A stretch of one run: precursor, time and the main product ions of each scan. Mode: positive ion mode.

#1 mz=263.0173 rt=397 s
peaks = [(88.1102, 8), (91.0531, 9), (95.0104, 8), (102.0926, 8), (121.0406, 10), (129.0723, 14), (130.0754, 10), (144.9730, 8), (145.0502, 12), (161.0255, 9), (165.0219, 11), (185.0477, 10), (185.1378, 7), (193.0131, 6), (193.0473, 12), (196.0055, 8), (203.1325, 14), (221.0123, 24), (237.0179, 7), (241.0617, 7), (261.1361, 10), (263.0193, 100)]

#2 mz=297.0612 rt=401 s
peaks = [(81.0718, 25), (85.0283, 100), (101.0697, 19), (115.0403, 34), (121.0327, 21), (153.0177, 91), (153.1192, 33), (164.0116, 19), (170.0238, 29), (174.0983, 18), (187.0551, 17), (187.0659, 30), (195.0302, 33), (205.0090, 33), (205.0199, 60), (219.0642, 25), (237.2263, 26), (237.9397, 17), (245.0702, 19), (256.0180, 21), (267.1591, 19), (281.1844, 18)]

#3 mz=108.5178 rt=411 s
peaks = [(55.0419, 9), (57.9334, 8), (72.9302, 12), (72.9365, 22), (81.9374, 12), (86.0067, 15), (87.0052, 100), (89.9420, 12), (90.9462, 20), (90.9524, 19), (92.0141, 7), (95.0141, 10), (95.0375, 11), (96.0107, 36), (97.0096, 26), (98.0064, 16), (99.0116, 11), (99.9467, 12), (104.0121, 8), (106.9612, 23)]

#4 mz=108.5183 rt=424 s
peaks = [(55.0366, 5), (55.9334, 11), (57.9345, 4), (66.0515, 8), (72.9379, 18), (81.0715, 5), (86.0108, 5), (86.8989, 7), (87.0040, 100), (88.0046, 5), (90.9468, 32), (93.0445, 5), (96.0092, 28), (97.0083, 11), (99.9463, 7), (105.0050, 5), (106.0140, 4), (106.9645, 6)]

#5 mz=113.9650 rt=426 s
peaks = [(53.9390, 9), (55.9323, 12), (56.0498, 9), (57.9328, 7), (61.9683, 5), (70.9517, 11), (72.9373, 24), (80.9450, 7), (90.9485, 45), (92.9469, 6), (97.0095, 32), (106.9641, 7), (107.9609, 10), (108.9593, 100), (110.9625, 32), (110.9764, 8), (112.0577, 15), (112.0866, 28)]

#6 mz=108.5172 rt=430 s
peaks = [(55.9365, 16), (72.9343, 6), (81.9364, 24), (84.0112, 19), (85.0045, 6), (86.0074, 10), (87.0042, 100), (88.0245, 24), (90.9475, 40), (93.0226, 7), (93.9509, 12), (95.0192, 8), (96.0093, 73), (97.0097, 13), (99.9536, 30), (100.9442, 7), (105.0749, 11), (106.0146, 11), (106.9637, 11)]

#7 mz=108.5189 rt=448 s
peaks = [(55.9339, 21), (57.9370, 7), (60.0427, 6), (68.9535, 6), (72.9375, 11), (83.9421, 23), (86.0076, 7), (86.9717, 8), (87.0038, 100), (90.9475, 40), (92.0520, 7), (95.0105, 6), (95.9637, 10), (96.0124, 33), (97.0074, 20), (99.0138, 12), (99.9474, 10), (102.9569, 10), (105.9973, 8), (106.0076, 6), (106.9651, 27)]

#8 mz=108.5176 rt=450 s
peaks = [(53.0370, 11), (55.9338, 17), (56.9633, 13), (57.9361, 11), (65.0386, 6), (67.0520, 9), (72.9250, 14), (72.9370, 10), (81.0710, 7), (86.0052, 10), (87.0046, 100), (90.9478, 23), (96.0099, 53), (97.0103, 31), (106.0146, 10)]

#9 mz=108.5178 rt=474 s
peaks = [(53.0391, 6), (55.9334, 18), (56.9641, 9), (57.9343, 5), (67.9340, 6), (68.0481, 11), (72.9367, 20), (77.9998, 10), (81.9357, 6), (86.0053, 7), (87.0043, 100), (88.0055, 18), (88.9669, 9), (90.9486, 12), (93.9525, 13), (94.0407, 6), (94.9456, 5), (96.0100, 28), (97.0103, 37), (99.9452, 6), (105.0144, 12), (106.0161, 22)]

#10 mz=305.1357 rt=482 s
peaks = [(56.9663, 90), (92.0615, 44), (93.0690, 44), (95.0869, 74), (102.9686, 64), (104.0709, 53), (113.0640, 61), (123.1186, 56), (131.0849, 59), (139.0736, 94), (151.1262, 47), (155.0837, 44), (163.0415, 70), (165.1255, 43), (183.0995, 46), (219.0918, 60), (227.1417, 43), (245.1140, 60), (245.1287, 56), (248.0464, 100), (273.1008, 46), (283.0823, 50)]

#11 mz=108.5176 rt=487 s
peaks = [(55.9341, 12), (56.8917, 11), (56.9632, 10), (57.9354, 11), (59.0316, 26), (72.9375, 18), (74.9960, 10), (80.0184, 9), (86.0057, 30), (87.0047, 100), (88.9504, 9), (90.9464, 57), (90.9547, 33), (91.0520, 7), (96.0101, 32), (97.0095, 40), (97.0938, 7), (98.9949, 8), (99.9461, 16), (102.9540, 15), (106.0154, 14)]

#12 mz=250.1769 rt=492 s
peaks = [(81.0693, 18), (91.0576, 25), (93.0693, 16), (106.8648, 19), (118.0467, 32), (121.0631, 21), (129.0512, 22), (130.0788, 20), (142.0752, 20), (152.0115, 17), (157.1033, 23), (165.0725, 18), (169.0982, 26), (188.0035, 27), (191.1150, 24), (193.0556, 19), (193.0681, 25), (203.0860, 30), (209.1642, 17), (240.0999, 28), (247.0040, 20), (250.1768, 100)]

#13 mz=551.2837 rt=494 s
peaks = [(91.0411, 7), (146.0751, 7), (171.1243, 6), (184.0364, 7), (185.0410, 13), (219.0549, 9), (220.0645, 7), (223.0744, 7), (229.0549, 6), (250.1814, 10), (252.1146, 12), (275.1307, 7), (307.9046, 7), (331.0973, 9), (339.1509, 6), (371.1961, 7), (389.2182, 6), (389.2444, 9), (497.0189, 8), (504.2976, 8), (549.5733, 7), (551.2848, 100)]

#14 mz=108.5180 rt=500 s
peaks = [(53.9401, 23), (55.9345, 19), (55.9391, 15), (57.9338, 11), (71.9524, 8), (86.0084, 10), (87.0039, 100), (88.0051, 10), (88.9566, 21), (89.9380, 10), (90.9478, 15), (93.9568, 12), (96.0096, 65), (97.0091, 42), (97.9350, 13), (106.0156, 15)]

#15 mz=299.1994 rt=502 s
peaks = [(79.0561, 35), (83.0838, 43), (91.0548, 72), (93.0707, 79), (95.0854, 43), (95.0934, 39), (105.0708, 74), (107.0844, 50), (117.0688, 82), (119.0851, 41), (121.1002, 34), (129.0706, 73), (133.1013, 43), (141.0685, 36), (143.0847, 100), (157.1012, 45), (159.1194, 52), (169.1073, 46), (171.1174, 67), (179.1132, 36), (185.1316, 43), (251.9457, 37)]

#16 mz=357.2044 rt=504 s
peaks = [(69.0744, 10), (107.0878, 8), (109.0998, 14), (123.0793, 9), (137.0582, 9), (143.0359, 10), (151.0742, 8), (161.0933, 9), (169.1071, 10), (170.7915, 8), (171.0817, 9), (189.0891, 10), (196.9994, 9), (209.1635, 13), (238.9216, 10), (249.8341, 11), (339.1906, 67), (341.2193, 12), (355.1745, 8), (355.1910, 17), (355.2166, 19), (357.2018, 100)]

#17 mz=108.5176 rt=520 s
peaks = [(53.0390, 5), (55.9343, 13), (57.9342, 13), (71.9283, 6), (72.9374, 36), (74.9402, 14), (81.9383, 6), (87.0044, 100), (90.9480, 17), (91.0516, 5), (96.0100, 22), (97.0088, 24), (97.0172, 31), (98.0122, 7), (99.9472, 21), (101.9481, 8), (106.0164, 9), (106.9648, 6)]

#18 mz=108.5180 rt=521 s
peaks = [(72.9372, 12), (81.9402, 17), (84.0021, 10), (85.9993, 7), (86.0095, 17), (87.0039, 100), (90.9482, 32), (96.0104, 84), (97.0105, 46), (99.0689, 8), (99.9486, 17), (106.9618, 10)]

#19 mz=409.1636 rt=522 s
peaks = [(107.0872, 15), (122.0769, 10), (123.0312, 13), (135.0853, 9), (147.0805, 15), (151.1263, 14), (203.0696, 12), (220.1176, 9), (239.1762, 11), (256.9534, 12), (263.2039, 9), (279.1144, 11), (281.1051, 11), (302.0378, 17), (336.2422, 15), (337.2391, 9), (348.1399, 12), (349.0917, 20), (375.2565, 11), (407.2335, 17), (407.2469, 11), (409.1583, 100)]

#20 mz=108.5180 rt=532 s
peaks = [(50.0161, 13), (53.9412, 14), (55.9354, 12), (56.9635, 12), (57.9348, 18), (72.9371, 47), (84.9474, 8), (86.0067, 9), (87.0049, 100), (88.0032, 7), (90.9474, 51), (91.0536, 11), (92.0132, 12), (92.0480, 8), (92.9487, 17), (96.0095, 54), (97.0104, 49), (99.9485, 12), (101.9490, 7), (106.0178, 9), (106.9697, 8)]

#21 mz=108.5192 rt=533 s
peaks = [(55.9339, 14), (57.9321, 16), (66.0478, 7), (74.9390, 12), (86.0076, 5), (87.0044, 100), (88.0234, 5), (88.9295, 13), (89.9409, 5), (90.9473, 32), (92.0640, 6), (92.9491, 9), (94.0382, 6), (94.0588, 7), (95.0462, 7), (96.0090, 18), (97.0094, 22), (97.9912, 4), (98.9477, 5), (99.9488, 11), (106.0149, 12), (106.9624, 5)]

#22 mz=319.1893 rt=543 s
peaks = [(55.0537, 21), (91.0533, 19), (93.0708, 24), (95.0487, 16), (95.0866, 31), (99.0797, 19), (105.0697, 25), (107.0496, 16), (117.0688, 19), (119.0860, 29), (121.0650, 15), (129.0684, 20), (129.0784, 17), (133.1009, 16), (145.1028, 14), (147.1168, 27), (159.1206, 16), (161.0973, 15), (173.1460, 13), (207.1352, 13), (227.1528, 14), (319.1892, 100)]

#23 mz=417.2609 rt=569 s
peaks = [(86.0606, 3), (150.0882, 3), (154.0277, 3), (163.1582, 3), (199.0721, 3), (235.1073, 3), (265.0695, 3), (291.1098, 3), (319.2157, 3), (326.2343, 4), (327.0453, 3), (327.2695, 4), (345.2759, 3), (353.1983, 3), (357.1766, 6), (358.1713, 3), (358.1872, 4), (373.1734, 4), (377.2728, 4), (415.2362, 3), (415.2544, 4), (417.2617, 100)]

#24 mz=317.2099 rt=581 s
peaks = [(69.0701, 5), (79.0566, 10), (81.0689, 8), (91.0530, 8), (92.0583, 5), (95.0842, 6), (105.0694, 6), (107.0498, 9), (117.0694, 5), (129.0724, 7), (131.0868, 5), (139.1096, 6), (145.1094, 5), (147.1192, 8), (151.0800, 5), (155.0712, 8), (157.1017, 8), (167.0675, 5), (167.1125, 6), (179.0724, 7), (261.1300, 8), (317.2065, 100)]

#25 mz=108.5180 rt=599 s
peaks = [(53.9393, 9), (59.0874, 11), (67.0588, 9), (71.9270, 10), (81.0420, 9), (82.0667, 7), (87.0044, 100), (88.9523, 13), (89.9515, 13), (90.9485, 65), (93.0588, 7), (93.9539, 13), (93.9672, 11), (95.9345, 33), (96.0101, 21), (97.0092, 32), (99.9481, 10), (100.9473, 7), (104.0177, 9), (106.0153, 30), (106.9634, 16)]

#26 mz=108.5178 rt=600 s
peaks = [(55.9342, 24), (56.9655, 27), (57.9349, 59), (72.9387, 69), (81.9402, 41), (86.0067, 36), (86.9646, 17), (87.0023, 86), (88.0030, 22), (88.9498, 14), (90.9504, 58), (91.0528, 18), (93.0583, 59), (96.0097, 100), (97.0093, 65), (97.0173, 19), (97.0288, 15), (97.1053, 35), (99.0135, 14), (106.0147, 96), (106.9625, 24)]

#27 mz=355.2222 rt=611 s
peaks = [(55.0565, 21), (79.0548, 24), (81.0689, 23), (95.0837, 25), (105.0719, 51), (107.0843, 45), (109.1037, 39), (117.0707, 30), (119.0844, 20), (127.0815, 33), (131.0857, 31), (159.1186, 24), (169.1084, 29), (186.1429, 28), (194.0535, 24), (202.0445, 22), (215.1803, 24), (222.1584, 26), (243.2305, 29), (268.9940, 30), (338.3597, 25), (355.2236, 100)]

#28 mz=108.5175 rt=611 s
peaks = [(51.0208, 10), (56.9360, 8), (57.9364, 8), (72.9358, 13), (75.9441, 14), (78.9957, 7), (87.0045, 100), (88.0019, 6), (88.0642, 8), (89.9419, 11), (90.9472, 21), (91.0584, 16), (96.0104, 22), (97.0094, 59), (97.0481, 6), (97.9548, 16), (99.9495, 9), (99.9738, 11), (101.9380, 8), (105.0057, 11), (106.0162, 43)]

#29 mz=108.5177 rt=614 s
peaks = [(55.9375, 10), (57.9342, 12), (80.0479, 7), (81.9382, 8), (86.9815, 7), (87.0048, 100), (90.9480, 28), (92.9439, 10), (95.0118, 14), (96.0103, 34), (97.0092, 71), (97.0325, 9), (101.9472, 20), (105.0409, 13), (105.9321, 11), (106.0148, 34), (106.9620, 20), (107.0128, 7)]

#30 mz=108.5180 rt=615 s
peaks = [(55.9357, 17), (57.9353, 14), (71.9103, 6), (72.9350, 5), (84.9307, 7), (87.0044, 100), (87.9630, 7), (88.0030, 31), (90.9512, 28), (93.9523, 6), (96.0082, 16), (97.0107, 51), (97.0668, 18), (99.0134, 5), (99.9533, 18), (101.9481, 7), (104.9490, 8), (105.9583, 6), (106.0136, 17), (106.0208, 12), (106.9625, 7)]

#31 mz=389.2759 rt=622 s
peaks = [(57.0696, 6), (90.9144, 4), (95.0833, 4), (102.9514, 4), (102.9574, 4), (104.9684, 30), (105.0774, 3), (115.0219, 3), (122.9786, 33), (133.0892, 3), (149.0256, 5), (163.1119, 3), (199.1476, 3), (201.0769, 3), (207.1165, 4), (256.8197, 3), (287.1469, 3), (341.1772, 3), (342.1991, 3), (346.1803, 4), (387.3214, 4), (389.2765, 100)]

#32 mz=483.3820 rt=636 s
peaks = [(85.0274, 2), (107.0867, 2), (151.1191, 2), (159.0674, 1), (161.0079, 1), (177.1193, 1), (180.1104, 1), (187.1430, 1), (201.1708, 1), (203.1437, 1), (239.1476, 1), (255.0043, 1), (274.2340, 1), (283.1746, 3), (287.1864, 2), (310.1619, 2), (311.2546, 2), (464.2763, 1), (466.3272, 1), (481.3370, 2), (481.3655, 4), (483.3826, 100)]

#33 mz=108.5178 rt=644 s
peaks = [(53.0020, 14), (57.9347, 12), (75.9476, 26), (82.0511, 16), (82.0648, 13), (87.0036, 32), (87.0768, 34), (89.9492, 14), (90.9464, 31), (91.0579, 44), (93.0207, 27), (95.0535, 12), (96.0093, 27), (97.0095, 100), (105.8977, 12), (106.0155, 53), (106.9614, 39)]

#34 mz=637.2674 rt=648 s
peaks = [(517.2382, 2), (544.2128, 28), (545.2142, 15), (546.2309, 30), (547.2372, 9), (548.2041, 8), (548.2357, 4), (549.2104, 6), (549.2374, 3), (550.2244, 7), (550.2463, 5), (551.2357, 2), (557.2181, 2), (559.2382, 3), (575.2288, 4), (576.2222, 2), (576.2385, 2), (577.2406, 4), (577.2596, 3), (578.2667, 2), (635.2492, 73), (637.2653, 100)]

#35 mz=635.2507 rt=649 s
peaks = [(503.2444, 2), (517.2433, 1), (518.2549, 1), (544.2095, 35), (545.2139, 12), (545.2345, 10), (546.2255, 13), (547.2405, 2), (548.2084, 9), (548.2290, 8), (549.2277, 4), (549.2498, 2), (550.2232, 3), (550.2471, 3), (557.2305, 2), (559.2429, 1), (575.2341, 5), (576.2352, 2), (576.2553, 3), (577.2495, 3), (603.2143, 2), (635.2519, 100)]

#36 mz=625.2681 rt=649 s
peaks = [(451.2323, 8), (465.2334, 5), (466.2346, 9), (492.2110, 5), (493.2620, 9), (493.2784, 9), (503.2533, 7), (503.2813, 4), (521.2495, 8), (521.2797, 6), (522.2546, 8), (522.2734, 4), (538.2648, 41), (539.2664, 16), (539.2851, 10), (547.2446, 7), (565.2487, 28), (565.2759, 16), (566.2568, 14), (581.2887, 7), (623.2402, 4), (625.2637, 100)]

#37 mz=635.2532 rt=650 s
peaks = [(503.2494, 2), (516.2355, 2), (517.2388, 2), (544.2115, 40), (545.2126, 12), (546.2335, 13), (547.2292, 2), (547.2466, 2), (548.2008, 7), (548.2209, 7), (548.2618, 2), (549.2160, 3), (549.2324, 3), (550.2216, 2), (550.2332, 2), (557.2368, 2), (575.2299, 4), (575.2435, 5), (576.2379, 3), (576.2538, 2), (603.2154, 2), (635.2509, 100)]

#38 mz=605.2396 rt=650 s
peaks = [(485.2535, 5), (498.2067, 7), (499.2164, 11), (499.2310, 10), (500.2243, 26), (501.2320, 30), (502.2339, 10), (527.2050, 7), (527.2214, 10), (528.2130, 8), (528.2255, 7), (529.2242, 27), (530.2254, 9), (530.2405, 9), (545.2126, 11), (545.2222, 10), (545.2488, 8), (546.2311, 13), (547.2335, 5), (603.2239, 22), (603.2496, 13), (605.2388, 100)]

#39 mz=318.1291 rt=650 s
peaks = [(200.0987, 9), (205.0791, 9), (208.1007, 11), (213.0973, 14), (214.0979, 14), (214.1084, 11), (219.1000, 10), (220.0795, 11), (228.0816, 14), (234.0801, 12), (236.1246, 12), (249.1031, 100), (250.1073, 31), (257.9860, 12), (258.1106, 10), (259.1124, 11), (263.0995, 36), (264.1082, 17), (264.1180, 13), (265.1188, 14), (272.1092, 11), (273.1133, 9)]

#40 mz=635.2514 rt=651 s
peaks = [(121.1025, 2), (516.2244, 2), (517.2363, 3), (527.2551, 2), (544.2150, 35), (545.2077, 10), (545.2309, 9), (546.2277, 10), (547.2545, 2), (548.2056, 9), (548.2295, 7), (549.2052, 2), (549.2241, 3), (549.2460, 3), (549.3018, 2), (550.2349, 3), (557.2053, 2), (575.2391, 4), (576.2321, 3), (576.2647, 2), (577.2513, 3), (635.2505, 100)]

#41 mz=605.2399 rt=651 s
peaks = [(485.2502, 8), (498.2120, 12), (499.2044, 18), (499.2166, 18), (499.2301, 18), (500.2168, 32), (501.2264, 32), (501.2373, 33), (502.2307, 7), (502.2425, 9), (527.2136, 17), (528.2268, 15), (529.2269, 33), (530.2313, 12), (530.2639, 5), (531.2031, 6), (531.2219, 8), (545.2245, 14), (546.2219, 12), (546.2376, 9), (603.2237, 27), (605.2376, 100)]

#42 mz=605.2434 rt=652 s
peaks = [(498.2038, 17), (499.2146, 17), (500.2246, 33), (501.2310, 28), (502.2256, 11), (502.2336, 11), (502.2556, 8), (522.2198, 6), (527.2078, 21), (528.2084, 14), (528.2264, 13), (529.1889, 6), (529.2182, 33), (530.2272, 12), (530.2526, 10), (531.2116, 8), (545.2193, 14), (546.2164, 7), (546.2373, 7), (603.2212, 33), (603.2400, 27), (605.2425, 100)]

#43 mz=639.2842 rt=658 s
peaks = [(479.2550, 7), (480.2598, 4), (493.2618, 8), (494.2722, 4), (494.2897, 4), (537.2473, 7), (537.2670, 6), (547.2377, 7), (548.2393, 7), (548.2572, 4), (551.2624, 13), (551.2778, 12), (552.2711, 100), (553.2771, 33), (554.2882, 5), (554.3040, 4), (579.2636, 13), (579.2916, 4), (580.2709, 5), (580.2886, 4), (607.2614, 9), (639.2818, 93)]

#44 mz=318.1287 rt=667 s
peaks = [(91.0538, 12), (119.0826, 10), (158.8163, 11), (206.0872, 23), (207.0899, 16), (214.0835, 9), (214.0962, 13), (220.0819, 10), (220.0921, 13), (221.0786, 16), (227.0725, 10), (228.0785, 20), (228.0874, 24), (233.8700, 12), (235.0890, 30), (235.1054, 17), (238.1693, 12), (241.0849, 9), (249.1054, 79), (250.1091, 100), (251.1190, 11), (256.1076, 11)]

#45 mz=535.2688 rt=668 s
peaks = [(236.1875, 1), (419.2000, 1), (433.2054, 1), (434.2560, 1), (435.2555, 3), (436.2599, 1), (447.2179, 4), (447.2339, 3), (448.2092, 1), (448.2224, 2), (461.2383, 1), (463.2902, 1), (506.2401, 1), (507.2500, 2), (507.2823, 7), (508.2657, 2), (508.2821, 4), (509.2706, 1), (509.2978, 2), (517.2725, 1), (533.2507, 1), (535.2719, 100)]

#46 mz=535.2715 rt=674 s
peaks = [(63.0150, 6), (109.1061, 4), (163.1539, 4), (435.2467, 5), (435.2592, 7), (435.3000, 4), (436.2516, 3), (436.2640, 7), (447.2275, 4), (448.2345, 7), (461.2292, 5), (500.2505, 4), (506.2348, 3), (507.2690, 12), (507.2820, 6), (508.2863, 11), (522.6766, 4), (533.1953, 4), (533.2593, 4), (533.2833, 4), (533.4022, 4), (535.2723, 100)]

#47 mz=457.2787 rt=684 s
peaks = [(95.0848, 8), (103.0363, 4), (109.0984, 7), (123.1162, 5), (133.1023, 9), (147.1144, 6), (159.1170, 6), (173.1332, 6), (175.1534, 4), (179.1086, 5), (192.0689, 7), (195.1245, 10), (215.9658, 7), (234.1916, 5), (235.1446, 5), (255.2048, 4), (263.1299, 4), (289.2151, 5), (292.2278, 5), (297.2756, 4), (312.2964, 10), (457.2812, 100)]

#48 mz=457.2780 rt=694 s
peaks = [(83.0841, 4), (150.0520, 5), (175.0551, 5), (184.1184, 4), (185.1399, 10), (205.0507, 6), (219.1384, 5), (230.0684, 5), (245.1935, 10), (247.0230, 9), (266.2560, 7), (268.8446, 5), (275.1703, 8), (307.1557, 4), (312.2751, 6), (313.1541, 7), (320.3177, 10), (370.3348, 5), (413.1732, 8), (414.5077, 6), (455.2987, 6), (457.2840, 100)]

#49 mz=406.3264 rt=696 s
peaks = [(59.9624, 43), (105.0710, 59), (111.0417, 33), (117.0686, 28), (119.0880, 71), (132.0935, 53), (133.0574, 34), (136.1146, 50), (140.0035, 52), (171.1157, 40), (195.1193, 34), (213.0548, 47), (213.1368, 26), (241.1326, 29), (267.0714, 36), (281.1446, 33), (325.2809, 29), (355.1142, 50), (360.3259, 100), (361.3291, 33), (361.8068, 28), (389.3525, 31)]

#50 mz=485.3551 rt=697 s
peaks = [(85.0265, 42), (89.0614, 49), (95.0850, 40), (101.0730, 41), (135.1192, 31), (175.1460, 34), (176.1488, 43), (185.1319, 35), (191.1413, 40), (193.1552, 24), (211.1726, 68), (282.1192, 37), (293.0031, 24), (333.1526, 37), (340.2935, 25), (425.2475, 45), (429.3199, 40), (432.4093, 24), (453.7147, 30), (483.3268, 27), (483.3398, 52), (483.3664, 100)]

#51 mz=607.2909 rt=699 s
peaks = [(85.0991, 5), (121.1026, 7), (186.9893, 3), (295.1595, 3), (452.3312, 5), (461.2614, 3), (473.2383, 3), (491.2057, 8), (492.2001, 3), (534.4066, 7), (546.2620, 5), (547.2764, 33), (548.2627, 6), (548.2889, 6), (549.2789, 3), (549.3010, 3), (551.1166, 5), (551.3074, 18), (578.2424, 3), (579.2583, 3), (579.3036, 3), (607.2892, 100)]

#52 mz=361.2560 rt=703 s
peaks = [(57.0666, 13), (57.0730, 18), (69.0642, 10), (90.9173, 10), (100.9358, 12), (104.9670, 100), (105.9772, 15), (120.0916, 9), (121.0684, 13), (122.9800, 71), (123.9806, 9), (133.0999, 19), (138.0933, 10), (140.9929, 14), (145.1747, 39), (173.1360, 15), (187.0997, 18), (191.1431, 9), (238.2284, 9), (246.1365, 24), (294.2551, 35), (359.1897, 13)]

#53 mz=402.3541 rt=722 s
peaks = [(108.0563, 3), (109.0656, 2), (109.1029, 2), (111.1191, 3), (135.0862, 2), (136.0525, 11), (137.0593, 100), (138.0671, 20), (139.0409, 3), (150.0658, 8), (151.0733, 6), (163.0771, 22), (164.0787, 2), (177.0908, 34), (178.0932, 8), (191.1067, 14), (191.1156, 7), (192.1069, 3), (205.1232, 2), (400.2680, 2), (400.3461, 2), (402.3487, 28)]

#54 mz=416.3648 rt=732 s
peaks = [(57.0695, 2), (95.0846, 3), (97.1015, 3), (119.0866, 3), (122.0724, 5), (123.0798, 5), (135.1309, 2), (138.0700, 3), (149.0988, 3), (150.0555, 2), (150.0672, 12), (151.0748, 100), (152.0798, 16), (153.0522, 5), (163.0743, 4), (163.1136, 3), (165.0883, 3), (177.0908, 13), (191.1055, 17), (205.1241, 6), (303.2395, 2), (416.3626, 20)]

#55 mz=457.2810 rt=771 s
peaks = [(69.0689, 1), (83.0867, 2), (85.1052, 3), (97.1001, 2), (98.1032, 2), (111.1171, 4), (113.1342, 3), (149.0902, 2), (313.1619, 2), (408.2841, 1), (413.4800, 1), (426.2118, 1), (453.0381, 2), (455.2559, 1), (457.2820, 100)]

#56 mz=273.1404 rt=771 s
peaks = [(106.0659, 14), (107.8781, 5), (109.0621, 6), (117.0598, 7), (166.0657, 8), (167.0744, 41), (168.0774, 17), (169.0889, 6), (180.0799, 100), (180.8930, 9), (181.0865, 30), (182.0993, 4), (195.1002, 7), (206.0674, 5), (207.0915, 5), (257.1057, 5), (257.1193, 6), (258.1164, 6), (271.1197, 6), (271.1749, 7), (271.1905, 5), (273.1389, 31)]

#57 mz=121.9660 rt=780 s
peaks = [(55.0539, 74), (67.0569, 26), (79.0531, 53), (91.0586, 38), (95.0472, 32), (97.9685, 100), (100.9497, 26), (101.9551, 79), (105.0696, 29), (106.0648, 38), (106.9926, 26), (107.0744, 88), (107.0859, 26), (109.0745, 26)]

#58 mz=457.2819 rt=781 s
peaks = [(47.9440, 1), (85.9690, 1), (107.0713, 1), (175.0104, 1), (185.9753, 1), (193.9166, 1), (234.2061, 1), (237.1089, 1), (242.7646, 1), (313.1556, 2), (315.1777, 1), (348.9667, 2), (370.2406, 1), (447.3911, 3), (457.2841, 100)]

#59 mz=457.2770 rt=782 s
peaks = [(79.0000, 2), (85.1014, 2), (138.9668, 1), (199.0964, 3), (287.1805, 8), (313.1643, 2), (315.7885, 3), (337.6649, 2), (404.3963, 2), (452.1179, 1), (454.7795, 3), (457.2830, 100)]

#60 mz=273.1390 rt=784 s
peaks = [(46.0293, 4), (94.0636, 11), (103.0544, 4), (106.0695, 23), (107.0809, 13), (128.0597, 8), (133.0739, 5), (137.1293, 5), (155.0602, 5), (165.0733, 11), (167.0715, 33), (168.0815, 10), (180.0376, 4), (180.0814, 100), (181.0869, 81), (182.0917, 18), (182.1018, 5), (195.0831, 10), (271.1272, 24), (271.1642, 7), (271.1856, 18), (273.1360, 51)]

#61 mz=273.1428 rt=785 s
peaks = [(79.0565, 8), (106.0637, 17), (107.0844, 6), (119.0709, 5), (151.0784, 8), (166.0663, 20), (166.1130, 5), (167.0736, 52), (168.0823, 24), (169.0877, 7), (170.8651, 4), (180.0829, 100), (181.0737, 9), (181.0864, 63), (182.0860, 6), (182.1679, 5), (198.1298, 7), (248.0997, 9), (257.1040, 7), (257.1150, 8), (271.1890, 7), (273.1405, 28)]

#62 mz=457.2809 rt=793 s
peaks = [(289.7807, 2), (313.1770, 2), (319.2052, 2), (457.2816, 100)]

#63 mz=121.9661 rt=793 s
peaks = [(50.0169, 100), (62.9277, 46), (90.0481, 18), (92.0463, 24), (95.0542, 22), (95.0835, 34), (96.0453, 26), (98.9502, 68), (105.0690, 50), (107.0493, 24), (121.9677, 76)]

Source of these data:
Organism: Dictyotales
Instrument: UHPLC-ESI-MS qTof
Study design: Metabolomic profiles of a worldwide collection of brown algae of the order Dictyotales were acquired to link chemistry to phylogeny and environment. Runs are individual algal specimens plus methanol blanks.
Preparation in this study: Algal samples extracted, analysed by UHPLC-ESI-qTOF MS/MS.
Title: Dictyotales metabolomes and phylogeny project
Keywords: Dictyotales, Biogeography, Chemotaxonomy, Phylogeny
Accession: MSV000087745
